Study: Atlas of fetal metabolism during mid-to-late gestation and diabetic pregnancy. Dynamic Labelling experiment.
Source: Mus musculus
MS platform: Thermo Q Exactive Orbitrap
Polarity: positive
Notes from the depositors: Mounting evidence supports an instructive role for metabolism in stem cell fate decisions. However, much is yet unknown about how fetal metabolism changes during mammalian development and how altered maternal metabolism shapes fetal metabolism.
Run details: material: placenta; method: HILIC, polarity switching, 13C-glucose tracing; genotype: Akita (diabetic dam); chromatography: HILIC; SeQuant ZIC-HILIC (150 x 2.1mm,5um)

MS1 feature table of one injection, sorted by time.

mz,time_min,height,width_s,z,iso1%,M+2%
101.115,0.70,1.7e3,31,-,-,-
90.093,0.70,1.5e3,24,-,-,-
362.022,0.76,8.3e3,72,-,-,-
551.967,0.76,2.6e3,37,-,-,-
199.096,0.76,2.1e3,78,-,-,-
155.081,0.76,2.0e3,17,-,-,-
163.148,0.76,1.5e3,31,-,-,-
119.068,0.76,1.5e3,27,-,-,-
102.091,0.81,2.8e4,57,-,-,-
306.906,0.81,3.2e3,51,-,-,-
98.071,0.81,2.4e3,41,-,-,-
331.001,0.81,2.0e3,34,-,-,-
112.980,0.81,2.0e3,44,-,-,-
156.076,0.81,2.0e3,57,-,-,-
182.117,0.81,1.7e3,41,-,-,-
137.071,0.87,1.7e3,41,-,-,-
95.061,0.92,1.8e4,84,-,-,-
187.096,0.92,2.6e3,47,-,-,-
157.122,0.92,2.0e3,44,-,-,-
371.314,0.92,1.9e3,51,-,-,-
294.872,0.98,9.3e3,51,-,-,-
419.980,0.98,2.9e3,34,-,-,-
95.083,0.98,2.1e3,41,-,-,-
209.128,0.98,2.1e3,24,-,-,-
506.799,1.04,2.4e3,37,-,-,-
106.989,1.04,2.2e3,58,-,-,-
139.086,1.04,1.8e3,31,-,-,-
143.070,1.04,1.6e3,37,-,-,-
97.076,1.10,2.4e3,31,-,-,-
138.066,1.10,2.3e3,34,-,-,-
200.164,1.10,1.9e3,20,-,-,-
246.866,1.10,1.8e3,31,-,-,-
348.841,1.10,1.8e3,24,-,-,-
226.904,1.15,1.5e4,51,-,-,-
284.862,1.15,9.2e3,34,-,-,-
392.822,1.15,3.5e3,41,-,-,-
269.990,1.15,3.4e3,41,-,-,-
496.789,1.15,2.5e3,41,-,-,-
562.761,1.15,2.4e3,37,-,-,-
197.117,1.15,2.0e3,34,-,-,-
188.909,1.15,1.8e3,24,-,-,-
159.157,1.15,1.8e3,37,-,-,-
148.096,1.15,1.7e3,17,-,-,-
286.859,1.21,5.9e3,37,-,-,-
112.125,1.21,5.4e3,37,-,-,-
456.797,1.21,4.6e3,37,-,-,-
294.031,1.21,3.2e3,34,-,-,-
349.992,1.21,2.2e3,24,-,-,-
275.257,1.21,2.1e3,20,-,-,-
132.101,1.21,1.9e3,41,-,-,-
264.158,1.21,1.9e3,17,-,-,-
138.091,1.21,1.7e3,27,-,-,-
309.982,1.21,1.6e3,20,-,-,-
112.108,1.26,3.4e4,34,-,-,-
350.833,1.26,8.9e3,41,-,-,-
390.826,1.26,6.3e3,41,-,-,-
352.830,1.26,6.0e3,37,-,-,-
304.825,1.26,2.6e3,27,-,-,-
375.954,1.26,2.6e3,44,-,-,-
392.286,1.26,2.0e3,37,-,-,-
144.080,1.26,1.9e3,44,-,-,-
364.864,1.26,1.7e3,20,-,-,-
169.088,1.26,1.6e3,27,-,-,-
178.898,1.32,4.3e3,31,-,-,-
244.932,1.32,4.2e3,51,-,-,-
308.849,1.32,2.4e3,37,-,-,-
408.792,1.32,2.1e3,20,-,-,-
80.948,1.37,1.7e4,47,-,-,-
82.945,1.37,6.8e3,41,-,-,-
314.016,1.37,4.4e3,51,-,-,-
244.870,1.37,3.1e3,34,-,-,-
180.895,1.37,2.9e3,27,-,-,-
148.034,1.37,2.4e3,44,-,-,-
146.117,1.37,2.3e3,44,-,-,-
342.820,1.37,2.0e3,20,-,-,-
110.105,1.37,1.9e3,41,-,-,-
292.034,1.43,9.0e3,44,-,-,-
184.965,1.43,2.4e3,34,-,-,-
112.108,1.49,3.0e4,30,-,-,-
383.216,1.54,4.3e4,95,-,-,-
112.117,1.54,3.0e4,13,-,-,-
112.118,1.54,1.7e4,10,-,-,-
113.118,1.54,7.5e3,61,-,-,-
193.094,1.60,5.6e4,13,-,-,-
250.050,1.60,5.6e4,13,-,-,-
261.120,1.60,1.7e4,13,-,-,-
736.573,1.94,6.8e4,9,-,-,-
767.575,1.94,5.3e4,9,-,-,-
210.148,1.94,5.3e4,9,-,-,-
83.061,1.94,4.9e4,19,-,-,-
90.066,1.94,3.8e4,9,-,-,-
102.091,1.99,6.2e4,39,-,-,-
141.091,1.99,5.5e4,16,-,-,-
313.174,1.99,4.5e4,13,-,-,-
170.096,1.99,4.0e4,45,-,-,-
193.133,1.99,3.2e4,16,-,-,-
98.097,1.99,2.6e4,16,-,-,-
267.133,2.04,5.3e4,10,-,-,-
91.054,2.04,4.9e4,25,-,-,-
135.101,2.04,3.8e4,19,-,-,-
136.075,2.04,3.6e4,13,-,-,-
231.079,2.04,3.5e4,10,-,-,-
126.091,2.04,2.1e4,22,-,-,-
102.128,2.04,1.8e4,19,-,-,-
193.094,2.10,7.1e4,25,-,-,-
174.021,2.10,6.7e4,13,-,-,-
192.068,2.10,6.6e4,10,-,-,-
190.049,2.10,6.3e4,19,-,-,-
176.037,2.10,4.0e4,13,-,-,-
150.058,2.10,4.0e4,19,-,-,-
144.101,2.10,3.8e4,29,-,-,-
212.086,2.10,3.8e4,27,-,-,-
141.113,2.10,3.6e4,83,-,-,-
185.128,2.10,3.3e4,13,-,-,-
188.128,2.10,2.8e4,10,-,-,-
174.148,2.10,1.9e4,13,-,-,-
151.096,2.10,1.6e4,27,-,-,-
112.076,2.10,1.5e4,60,-,-,-
213.123,2.10,1.5e4,23,-,-,-
340.881,2.15,5.5e4,13,-,-,-
168.946,2.15,5.3e4,26,-,-,-
190.107,2.15,4.9e4,26,-,-,-
227.175,2.15,3.4e4,16,-,-,-
255.144,2.15,3.0e4,16,-,-,-
213.094,2.15,2.7e4,33,-,-,-
194.117,2.15,2.5e4,33,-,-,-
322.270,2.15,2.5e4,16,-,-,-
168.068,2.15,2.3e4,40,-,-,-
166.974,2.15,2.1e4,33,-,-,-
252.024,2.15,1.9e4,19,-,-,-
152.047,2.15,1.7e4,26,-,-,-
130.065,2.15,1.7e4,23,-,-,-
112.087,2.15,1.7e4,77,-,-,-
446.844,2.15,1.6e4,16,-,-,-
120.102,2.15,1.4e4,33,-,-,-
318.899,2.15,1.3e4,13,-,-,-
317.996,2.15,1.1e4,16,-,-,-
362.022,2.15,1.0e4,16,-,-,-
147.080,2.15,8.7e3,23,-,-,-
212.090,2.20,5.2e4,26,-,-,-
146.060,2.20,2.7e4,13,-,-,-
112.117,2.20,2.6e4,57,-,-,-
84.081,2.20,9.0e3,50,-,-,-
266.913,2.20,8.5e3,111,-,-,-
122.081,2.20,7.3e3,23,-,-,-
125.082,2.20,6.6e3,23,-,-,-
167.070,2.20,6.0e3,13,-,-,-
213.159,2.20,5.6e3,26,-,-,-
198.052,2.26,3.8e4,16,-,-,-
222.052,2.26,1.8e4,13,-,-,-
398.839,2.26,7.9e3,47,-,-,-
105.110,2.26,7.3e3,20,-,-,-
197.089,2.26,6.7e3,13,-,-,-
208.154,2.31,7.3e4,30,1,9,-
134.081,2.31,1.8e4,20,-,-,-
204.032,2.31,1.5e4,20,-,-,-
112.051,2.31,1.3e4,23,-,-,-
143.081,2.31,1.2e4,20,-,-,-
294.872,2.31,8.7e3,43,-,-,-
203.110,2.31,6.5e3,54,-,-,-
183.112,2.31,6.5e3,17,-,-,-
113.071,2.31,6.2e3,13,-,-,-
415.209,2.31,5.3e3,88,-,-,-
220.106,2.31,5.1e3,13,-,-,-
136.061,2.37,4.0e4,27,-,-,-
169.060,2.37,1.4e4,41,-,-,-
332.867,2.37,1.2e4,50,-,-,-
226.904,2.37,1.2e4,53,-,-,-
213.084,2.37,1.0e4,44,-,-,-
127.086,2.37,7.7e3,53,-,-,-
246.113,2.37,7.2e3,23,-,-,-
254.101,2.37,6.3e3,20,-,-,-
314.016,2.37,5.9e3,44,-,-,-
146.980,2.42,2.6e4,40,-,-,-
292.875,2.42,1.9e4,60,-,-,-
183.073,2.42,1.5e4,27,-,-,-
121.966,2.42,1.0e4,20,-,-,-
112.106,2.42,8.8e3,44,-,-,-
140.959,2.42,5.4e3,13,-,-,-
103.956,2.42,4.5e3,31,-,-,-
161.095,2.42,4.3e3,13,-,-,-
93.070,2.42,4.0e3,24,-,-,-
324.090,2.42,3.8e3,20,-,-,-
144.982,2.48,6.5e4,95,-,-,-
124.087,2.48,3.0e4,20,-,-,-
220.132,2.48,1.5e4,47,-,-,-
350.833,2.48,5.7e3,27,-,-,-
235.168,2.48,5.3e3,20,-,-,-
161.092,2.54,1.6e4,34,-,-,-
130.086,2.59,4.8e4,40,-,-,-
125.070,2.59,3.1e4,27,-,-,-
221.169,2.59,1.9e4,20,-,-,-
170.092,2.59,1.6e4,34,-,-,-
302.304,2.59,1.5e4,20,-,-,-
292.034,2.59,1.0e4,47,-,-,-
294.031,2.59,4.3e3,24,-,-,-
136.039,2.65,7.4e4,20,-,-,-
127.050,2.65,4.6e4,27,-,-,-
112.116,2.65,3.9e4,134,-,-,-
119.060,2.65,2.9e4,17,-,-,-
79.041,2.65,2.7e4,14,-,-,-
80.050,2.65,2.0e4,17,-,-,-
96.045,2.65,1.4e4,20,-,-,-
244.932,2.65,8.9e3,74,-,-,-
112.119,2.65,8.6e3,43,-,-,-
112.124,2.65,6.7e3,24,-,-,-
108.044,2.65,6.6e3,17,-,-,-
186.911,2.65,5.4e3,47,-,-,-
89.079,2.65,5.4e3,58,-,-,-
209.059,2.65,5.2e3,24,-,-,-
154.049,2.70,7.0e4,24,1,9,-
123.049,2.70,6.9e4,20,-,-,-
123.064,2.70,3.9e4,17,-,-,-
175.047,2.70,2.6e4,20,-,-,-
113.109,2.70,2.0e4,68,-,-,-
206.081,2.70,1.9e4,34,-,-,-
113.118,2.70,9.8e3,78,-,-,-
112.120,2.70,9.6e3,27,-,-,-
81.017,2.70,8.7e3,81,-,-,-
284.862,2.70,7.6e3,37,-,-,-
235.012,2.70,7.4e3,41,-,-,-
327.077,2.70,6.5e3,107,-,-,-
82.945,2.70,5.8e3,37,-,-,-
85.065,2.70,3.2e3,24,-,-,-
80.948,2.76,1.5e4,41,-,-,-
122.060,2.76,7.5e3,84,-,-,-
536.163,2.76,6.1e3,81,-,-,-
406.201,2.76,4.9e3,71,-,-,-
147.076,2.82,1.6e4,27,-,-,-
250.093,2.82,6.9e3,14,-,-,-
226.089,2.82,5.1e3,24,-,-,-
105.111,2.82,3.9e3,20,-,-,-
150.054,2.88,5.3e4,24,-,-,-
169.058,2.88,1.2e4,20,-,-,-
115.050,2.88,4.2e3,20,-,-,-
87.056,2.88,3.9e3,67,-,-,-
88.022,2.93,7.4e4,34,-,-,-
132.065,2.93,5.7e4,17,1,9,-
257.980,2.93,2.6e4,13,-,-,-
124.039,2.93,2.3e4,41,-,-,-
106.086,2.93,1.9e4,31,-,-,-
254.116,2.93,1.5e4,24,-,-,-
300.180,2.93,7.6e3,50,-,-,-
182.048,2.93,5.9e3,37,-,-,-
214.064,2.93,5.4e3,37,-,-,-
187.096,2.93,4.8e3,20,-,-,-
254.101,2.93,4.6e3,13,-,-,-
208.096,2.93,4.3e3,54,-,-,-
227.101,2.93,4.1e3,30,-,-,-
103.087,2.93,4.1e3,54,-,-,-
87.100,2.93,3.4e3,20,-,-,-
158.096,2.93,2.9e3,17,-,-,-
90.055,2.99,4.7e4,37,-,-,-
244.153,2.99,4.4e4,41,1,15,-
202.107,2.99,4.4e4,31,-,-,-
112.108,2.99,3.5e4,47,-,-,-
95.061,2.99,3.1e4,97,-,-,-
134.081,2.99,2.2e4,20,-,-,-
255.144,2.99,2.0e4,27,-,-,-
184.096,2.99,1.9e4,31,-,-,-
192.086,2.99,1.6e4,41,-,-,-
280.153,2.99,1.3e4,51,-,-,-
246.113,2.99,9.5e3,24,-,-,-
248.127,2.99,9.3e3,27,-,-,-
212.108,2.99,8.7e3,14,-,-,-
213.030,2.99,8.5e3,24,-,-,-
178.053,2.99,7.6e3,24,-,-,-
114.128,2.99,6.0e3,61,-,-,-
220.106,2.99,5.9e3,13,-,-,-
208.133,2.99,5.1e3,20,-,-,-
143.039,2.99,4.9e3,51,-,-,-
214.068,2.99,4.0e3,27,-,-,-
256.058,2.99,3.9e3,37,-,-,-
100.039,2.99,3.4e3,17,-,-,-
266.137,3.04,5.0e4,41,1,19,-
171.076,3.04,2.0e4,41,-,-,-
154.061,3.04,1.9e4,27,-,-,-
182.055,3.04,1.3e4,41,-,-,-
109.032,3.04,1.2e4,14,-,-,-
188.037,3.04,1.0e4,41,-,-,-
288.179,3.04,8.8e3,44,-,-,-
290.195,3.04,7.2e3,51,-,-,-
200.091,3.04,6.9e3,44,-,-,-
264.081,3.04,5.6e3,57,-,-,-
258.073,3.04,5.6e3,17,-,-,-
245.058,3.04,4.3e3,27,-,-,-
308.084,3.04,4.2e3,14,-,-,-
324.090,3.04,4.1e3,20,-,-,-
350.119,3.04,3.9e3,34,-,-,-
176.091,3.04,3.4e3,24,-,-,-
172.169,3.04,3.1e3,24,-,-,-
113.034,3.10,3.8e4,27,-,-,-
206.117,3.10,1.2e4,31,-,-,-
273.044,3.10,9.1e3,17,-,-,-
305.084,3.10,8.8e3,34,-,-,-
215.048,3.10,7.1e3,41,-,-,-
346.221,3.10,5.9e3,51,-,-,-
180.087,3.10,5.3e3,24,-,-,-
117.055,3.10,4.6e3,14,-,-,-
156.948,3.10,4.1e3,14,-,-,-
251.063,3.10,3.6e3,14,-,-,-
326.377,3.16,4.6e4,31,1,27,-
162.997,3.16,1.6e4,21,-,-,-
126.022,3.16,1.4e4,27,-,-,-
113.071,3.16,1.0e4,34,-,-,-
377.144,3.16,5.7e3,24,-,-,-
176.070,3.16,5.5e3,14,-,-,-
168.032,3.16,4.3e3,24,-,-,-
151.061,3.22,6.9e4,27,1,6,-
239.102,3.22,1.5e4,27,-,-,-
211.996,3.22,1.1e4,24,-,-,-
205.118,3.22,9.1e3,58,-,-,-
380.873,3.22,8.1e3,47,-,-,-
283.102,3.22,7.7e3,24,-,-,-
144.993,3.22,6.0e3,80,-,-,-
631.800,3.22,5.0e3,13,-,-,-
357.988,3.22,4.9e3,48,-,-,-
356.854,3.22,4.7e3,41,-,-,-
334.111,3.22,4.5e3,37,-,-,-
245.094,3.22,4.2e3,38,-,-,-
112.125,3.22,3.5e3,31,-,-,-
264.125,3.22,2.9e3,21,-,-,-
160.133,3.27,3.3e4,37,-,-,-
319.164,3.27,3.0e4,37,1,24,-
310.164,3.27,1.3e4,41,-,-,-
362.021,3.27,7.4e3,54,-,-,-
312.129,3.27,6.8e3,24,-,-,-
253.092,3.27,6.7e3,17,-,-,-
72.045,3.27,5.0e3,44,-,-,-
103.054,3.33,6.2e4,13,-,-,-
156.998,3.33,1.5e4,14,-,-,-
328.138,3.33,1.2e4,71,-,-,-
146.081,3.33,1.0e4,41,-,-,-
120.076,3.33,1.0e4,17,-,-,-
180.032,3.33,9.4e3,24,-,-,-
174.075,3.33,9.1e3,84,-,-,-
216.066,3.33,8.1e3,51,-,-,-
227.028,3.33,6.9e3,17,-,-,-
156.065,3.33,5.0e3,20,-,-,-
317.996,3.33,4.8e3,51,-,-,-
126.055,3.33,4.5e3,47,-,-,-
128.143,3.33,4.4e3,54,-,-,-
232.040,3.33,4.3e3,64,-,-,-
153.138,3.33,4.3e3,51,-,-,-
196.080,3.33,4.0e3,41,-,-,-
215.164,3.33,3.8e3,51,-,-,-
234.089,3.33,3.5e3,20,-,-,-
123.964,3.33,3.1e3,30,-,-,-
298.346,3.38,4.9e4,27,1,24,-
112.108,3.38,3.4e4,67,-,-,-
131.049,3.38,2.2e4,37,-,-,-
269.100,3.38,1.7e4,27,-,-,-
246.144,3.38,1.6e4,47,-,-,-
356.005,3.38,1.0e4,24,-,-,-
316.013,3.38,9.4e3,20,-,-,-
166.080,3.38,6.7e3,20,-,-,-
421.977,3.38,6.0e3,17,-,-,-
290.085,3.38,5.2e3,20,-,-,-
332.184,3.38,4.5e3,41,-,-,-
120.065,3.44,2.4e4,51,-,-,-
372.076,3.44,9.3e3,27,-,-,-
214.143,3.44,8.3e3,37,-,-,-
228.133,3.44,5.4e3,34,-,-,-
283.174,3.44,3.5e3,14,-,-,-
89.071,3.44,3.4e3,27,-,-,-
256.117,3.50,5.4e4,41,1,13,-
294.153,3.50,3.7e4,58,1,17,-
250.891,3.50,1.1e4,90,-,-,-
271.113,3.50,8.2e3,24,-,-,-
257.112,3.50,5.9e3,27,-,-,-
278.968,3.50,5.1e3,17,-,-,-
215.102,3.50,4.5e3,71,-,-,-
98.984,3.50,3.9e3,47,-,-,-
316.135,3.56,1.3e4,54,-,-,-
328.094,3.56,1.0e4,14,-,-,-
300.173,3.56,8.7e3,41,-,-,-
224.073,3.56,7.6e3,24,-,-,-
135.003,3.56,6.0e3,20,-,-,-
258.107,3.56,5.2e3,20,-,-,-
168.076,3.56,4.2e3,20,-,-,-
361.138,3.56,3.8e3,14,-,-,-
136.112,3.56,3.3e3,17,-,-,-
274.164,3.61,4.2e4,47,1,13,-
126.066,3.61,2.1e4,30,-,-,-
111.055,3.61,1.7e4,147,-,-,-
164.037,3.61,8.9e3,27,-,-,-
276.143,3.61,6.3e3,74,-,-,-
302.158,3.61,5.1e3,37,-,-,-
213.159,3.61,4.2e3,57,-,-,-
157.085,3.61,4.1e3,54,-,-,-
193.158,3.61,3.8e3,27,-,-,-
360.361,3.61,3.8e3,27,-,-,-
319.139,3.67,5.9e4,27,1,18,-
146.027,3.67,1.3e4,24,-,-,-
275.074,3.67,7.2e3,43,-,-,-
140.959,3.67,6.9e3,40,-,-,-
232.128,3.67,6.0e3,51,-,-,-
280.096,3.67,2.6e3,23,-,-,-
192.101,3.72,1.8e4,40,-,-,-
125.082,3.72,1.4e4,13,-,-,-
